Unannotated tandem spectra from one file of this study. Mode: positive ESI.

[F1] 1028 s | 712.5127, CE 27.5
mz | 60.081 | 81.070 | 86.096 | 95.085 | 109.101 | 125.000 | 146.981 | 184.073 | 185.077 | 224.105 | 238.084 | 529.382
Abund | 4 | 4 | 13 | 4 | 3 | 5 | 2 | 100 | 2 | 3 | 6 | 3

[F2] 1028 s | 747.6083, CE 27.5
mz | 57.070 | 60.081 | 67.054 | 69.070 | 71.085 | 81.070 | 83.085 | 86.096 | 95.085 | 109.101 | 125.000 | 184.073 | 185.077 | 606.553
Abund | 3 | 3 | 2 | 3 | 3 | 3 | 2 | 14 | 4 | 2 | 5 | 100 | 14 | 7

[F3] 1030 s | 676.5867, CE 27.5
mz | 60.081 | 86.096 | 100.112 | 107.967 | 125.000 | 184.073 | 185.077
Abund | 3 | 12 | 3 | 5 | 5 | 100 | 6

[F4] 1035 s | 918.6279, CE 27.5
mz | 86.096 | 146.982 | 184.073 | 650.587 | 774.577
Abund | 81 | 43 | 100 | 19 | 24

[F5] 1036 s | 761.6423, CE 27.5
mz | 60.081 | 86.096 | 125.000 | 184.073 | 185.077
Abund | 3 | 12 | 5 | 100 | 3

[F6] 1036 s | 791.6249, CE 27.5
mz | 60.081 | 86.096 | 87.100 | 125.000 | 184.073 | 185.077 | 186.078 | 187.081 | 282.278
Abund | 3 | 17 | 4 | 7 | 100 | 33 | 22 | 3 | 2

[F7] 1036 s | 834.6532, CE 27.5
mz | 60.081 | 71.073 | 86.096 | 125.000 | 146.981 | 184.073
Abund | 3 | 3 | 23 | 7 | 11 | 100

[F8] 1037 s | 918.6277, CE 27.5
mz | 86.096 | 146.982 | 184.073 | 650.578 | 774.578 | 833.643
Abund | 71 | 49 | 100 | 16 | 22 | 13

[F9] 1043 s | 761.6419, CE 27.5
mz | 60.081 | 86.096 | 125.000 | 184.073 | 185.077
Abund | 3 | 13 | 6 | 100 | 4

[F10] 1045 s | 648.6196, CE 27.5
mz | 60.056 | 60.081 | 67.054 | 81.070 | 82.065 | 86.096 | 95.085 | 125.000 | 184.073 | 185.077 | 252.268 | 253.271 | 262.253 | 263.256 | 264.268 | 265.271 | 266.275 | 282.279 | 283.282
Abund | 3 | 3 | 3 | 3 | 4 | 12 | 3 | 4 | 100 | 3 | 4 | 3 | 9 | 14 | 53 | 46 | 16 | 4 | 4

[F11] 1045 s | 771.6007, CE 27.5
mz | 60.081 | 86.096 | 125.000 | 184.073 | 185.077
Abund | 3 | 13 | 5 | 100 | 2

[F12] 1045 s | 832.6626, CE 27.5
mz | 86.097 | 182.218 | 184.073 | 199.961 | 308.798 | 320.032 | 345.722 | 571.597 | 702.454 | 832.657
Abund | 52 | 25 | 100 | 26 | 30 | 26 | 31 | 30 | 29 | 74

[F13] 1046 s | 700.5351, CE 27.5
mz | 60.081 | 67.054 | 81.070 | 82.065 | 83.085 | 86.096 | 95.085 | 109.101 | 125.000 | 146.982 | 184.073 | 252.268 | 264.268 | 265.272 | 282.279 | 502.459 | 517.386 | 520.472
Abund | 2 | 2 | 2 | 3 | 2 | 16 | 2 | 2 | 3 | 8 | 58 | 11 | 100 | 9 | 8 | 3 | 9 | 8

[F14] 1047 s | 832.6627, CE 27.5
mz | 70.907 | 71.073 | 81.070 | 81.901 | 86.096 | 90.992 | 118.976 | 125.000 | 129.111 | 146.981 | 184.073 | 185.078 | 185.114 | 209.827 | 233.094 | 239.972 | 442.965 | 533.168 | 579.631 | 604.664 | 650.584 | 790.128 | 832.651
Abund | 9 | 4 | 4 | 8 | 40 | 13 | 9 | 3 | 10 | 27 | 100 | 3 | 11 | 13 | 14 | 11 | 9 | 16 | 10 | 10 | 9 | 11 | 51

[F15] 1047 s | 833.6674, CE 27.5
mz | 60.081 | 61.070 | 67.050 | 71.073 | 76.920 | 81.070 | 86.096 | 95.085 | 97.911 | 119.889 | 125.000 | 146.177 | 146.982 | 148.912 | 150.900 | 184.073 | 197.783 | 307.218 | 335.781 | 515.960 | 566.606 | 570.974 | 650.582 | 833.660
Abund | 3 | 2 | 2 | 5 | 2 | 2 | 47 | 2 | 2 | 3 | 9 | 3 | 19 | 3 | 2 | 100 | 2 | 2 | 3 | 3 | 3 | 3 | 7 | 8

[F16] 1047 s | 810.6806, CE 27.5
mz | 60.081 | 86.096 | 125.000 | 146.982 | 184.073 | 264.268
Abund | 3 | 15 | 5 | 8 | 100 | 15

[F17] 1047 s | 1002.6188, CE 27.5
mz | 86.096 | 184.073 | 832.663 | 833.659
Abund | 11 | 12 | 100 | 30

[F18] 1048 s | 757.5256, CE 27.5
mz | 60.081 | 86.096 | 125.000 | 146.982 | 184.073
Abund | 3 | 17 | 7 | 3 | 100

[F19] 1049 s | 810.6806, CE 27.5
mz | 60.081 | 86.096 | 125.000 | 146.982 | 184.073 | 264.268
Abund | 3 | 20 | 5 | 9 | 100 | 12

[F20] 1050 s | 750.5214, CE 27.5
mz | 88.076 | 88.112 | 184.073
Abund | 23 | 100 | 4

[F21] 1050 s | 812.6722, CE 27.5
mz | 60.081 | 86.096 | 125.000 | 184.073 | 185.077
Abund | 3 | 15 | 6 | 100 | 8

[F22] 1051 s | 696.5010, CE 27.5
mz | 86.096 | 184.073 | 185.077 | 440.205 | 496.272 | 497.271 | 552.333 | 553.337 | 609.399
Abund | 13 | 100 | 11 | 12 | 18 | 24 | 14 | 22 | 22

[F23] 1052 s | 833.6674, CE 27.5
mz | 71.073 | 86.096 | 146.982 | 184.073 | 187.026 | 650.580 | 833.655
Abund | 6 | 54 | 30 | 100 | 4 | 8 | 14

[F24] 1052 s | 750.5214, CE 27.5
mz | 88.076 | 88.112 | 184.073
Abund | 21 | 100 | 4

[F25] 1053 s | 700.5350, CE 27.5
mz | 67.054 | 81.070 | 86.096 | 95.086 | 125.000 | 146.981 | 184.073 | 252.268 | 264.268 | 265.272 | 282.279 | 502.458 | 517.387 | 520.472
Abund | 2 | 2 | 16 | 3 | 2 | 7 | 59 | 9 | 100 | 9 | 7 | 3 | 6 | 7

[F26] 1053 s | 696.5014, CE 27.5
mz | 86.097 | 184.073 | 185.077 | 440.205
Abund | 13 | 100 | 14 | 9

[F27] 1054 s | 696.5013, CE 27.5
mz | 86.096 | 184.073 | 185.077 | 383.140 | 384.143 | 385.146 | 440.206 | 441.209 | 496.267 | 497.272 | 552.332 | 553.334 | 609.398
Abund | 14 | 100 | 8 | 8 | 9 | 9 | 18 | 16 | 22 | 27 | 9 | 18 | 22

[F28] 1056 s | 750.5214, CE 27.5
mz | 88.076 | 88.112 | 89.115 | 184.073
Abund | 17 | 100 | 2 | 2

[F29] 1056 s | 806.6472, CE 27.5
mz | 57.070 | 59.066 | 60.081 | 64.961 | 71.086 | 85.101 | 86.096 | 125.000 | 184.073 | 185.077 | 194.118 | 422.813 | 806.640
Abund | 3 | 2 | 4 | 2 | 3 | 3 | 16 | 7 | 100 | 4 | 2 | 3 | 7

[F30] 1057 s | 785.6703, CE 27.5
mz | 60.081 | 86.096 | 125.000 | 146.982 | 184.073 | 264.268 | 265.272 | 282.280
Abund | 3 | 14 | 5 | 4 | 100 | 27 | 18 | 2

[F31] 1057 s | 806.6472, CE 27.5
mz | 60.081 | 71.085 | 86.096 | 125.000 | 184.073 | 806.651
Abund | 3 | 3 | 16 | 6 | 100 | 4

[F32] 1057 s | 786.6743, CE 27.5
mz | 60.081 | 86.096 | 125.000 | 184.073 | 185.077 | 264.268 | 265.272
Abund | 3 | 14 | 6 | 100 | 4 | 5 | 4

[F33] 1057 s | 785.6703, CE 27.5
mz | 60.081 | 86.096 | 125.000 | 146.981 | 184.073 | 252.268 | 264.268 | 265.271
Abund | 3 | 15 | 5 | 5 | 100 | 2 | 23 | 17

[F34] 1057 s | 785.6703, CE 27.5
mz | 60.081 | 86.096 | 125.000 | 146.982 | 184.073 | 264.268 | 265.272
Abund | 2 | 15 | 4 | 4 | 100 | 23 | 15

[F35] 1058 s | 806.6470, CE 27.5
mz | 57.070 | 60.081 | 71.086 | 85.101 | 86.096 | 125.000 | 184.073 | 185.077 | 806.641
Abund | 2 | 3 | 3 | 2 | 18 | 8 | 100 | 2 | 2

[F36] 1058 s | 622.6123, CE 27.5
mz | 57.070 | 60.081 | 71.086 | 85.101 | 86.096 | 125.000 | 184.073 | 185.077 | 264.268 | 282.280 | 284.294 | 604.601
Abund | 3 | 3 | 3 | 2 | 13 | 5 | 100 | 3 | 19 | 2 | 2 | 2

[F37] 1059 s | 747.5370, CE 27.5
mz | 60.081 | 86.096 | 87.100 | 125.000 | 184.073 | 185.077
Abund | 3 | 13 | 2 | 6 | 100 | 13

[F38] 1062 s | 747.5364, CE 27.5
mz | 60.081 | 86.096 | 125.000 | 184.073 | 185.077
Abund | 3 | 13 | 6 | 100 | 14

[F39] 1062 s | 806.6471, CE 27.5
mz | 57.070 | 60.081 | 71.085 | 85.101 | 86.096 | 125.000 | 144.138 | 184.073 | 185.076
Abund | 3 | 3 | 3 | 3 | 18 | 8 | 3 | 100 | 3

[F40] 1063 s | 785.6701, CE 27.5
mz | 60.081 | 86.096 | 125.000 | 146.982 | 184.073 | 264.268 | 265.272
Abund | 3 | 16 | 5 | 5 | 100 | 13 | 9

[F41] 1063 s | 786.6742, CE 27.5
mz | 60.081 | 86.096 | 125.000 | 184.073 | 185.077 | 264.268 | 265.272 | 266.275
Abund | 2 | 13 | 6 | 100 | 3 | 9 | 9 | 3

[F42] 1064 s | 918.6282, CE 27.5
mz | 86.096 | 146.982 | 184.073
Abund | 86 | 59 | 100

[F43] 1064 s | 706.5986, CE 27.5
mz | 57.070 | 60.081 | 71.085 | 86.096 | 125.000 | 184.073 | 185.077
Abund | 2 | 3 | 2 | 14 | 5 | 100 | 3

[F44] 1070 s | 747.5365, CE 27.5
mz | 60.081 | 86.096 | 125.000 | 184.073 | 185.077
Abund | 3 | 13 | 6 | 100 | 14

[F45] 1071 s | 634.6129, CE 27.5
mz | 60.081 | 86.096 | 125.000 | 184.073 | 185.077 | 238.253 | 250.253 | 251.256 | 252.268 | 264.268 | 265.272 | 268.263 | 282.279
Abund | 4 | 17 | 6 | 100 | 3 | 2 | 25 | 2 | 2 | 28 | 2 | 2 | 3

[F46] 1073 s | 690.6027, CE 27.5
mz | 57.070 | 60.081 | 67.054 | 71.085 | 81.070 | 86.096 | 93.070 | 95.085 | 109.101 | 121.101 | 125.000 | 133.101 | 184.073 | 185.077 | 315.267 | 341.304 | 389.304
Abund | 4 | 3 | 4 | 3 | 5 | 14 | 2 | 5 | 4 | 2 | 5 | 2 | 100 | 4 | 2 | 11 | 3

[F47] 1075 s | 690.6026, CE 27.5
mz | 57.070 | 60.081 | 67.054 | 71.086 | 81.070 | 86.096 | 95.085 | 109.101 | 119.085 | 121.101 | 125.000 | 133.101 | 184.073 | 185.077 | 315.268 | 341.305 | 389.304
Abund | 3 | 3 | 4 | 2 | 4 | 13 | 5 | 4 | 2 | 2 | 5 | 2 | 100 | 4 | 2 | 10 | 4

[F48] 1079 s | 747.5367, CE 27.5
mz | 60.081 | 86.096 | 125.000 | 184.073 | 185.077
Abund | 3 | 13 | 5 | 100 | 14

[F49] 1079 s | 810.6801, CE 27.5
mz | 60.081 | 86.096 | 125.000 | 146.982 | 184.073 | 262.253 | 264.268
Abund | 3 | 18 | 5 | 9 | 100 | 5 | 3

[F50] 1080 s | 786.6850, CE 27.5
mz | 60.081 | 86.096 | 125.000 | 184.073 | 185.077
Abund | 3 | 14 | 6 | 100 | 4

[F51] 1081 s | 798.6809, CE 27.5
mz | 60.081 | 86.096 | 125.000 | 184.073 | 185.077 | 264.268
Abund | 3 | 15 | 5 | 100 | 2 | 15
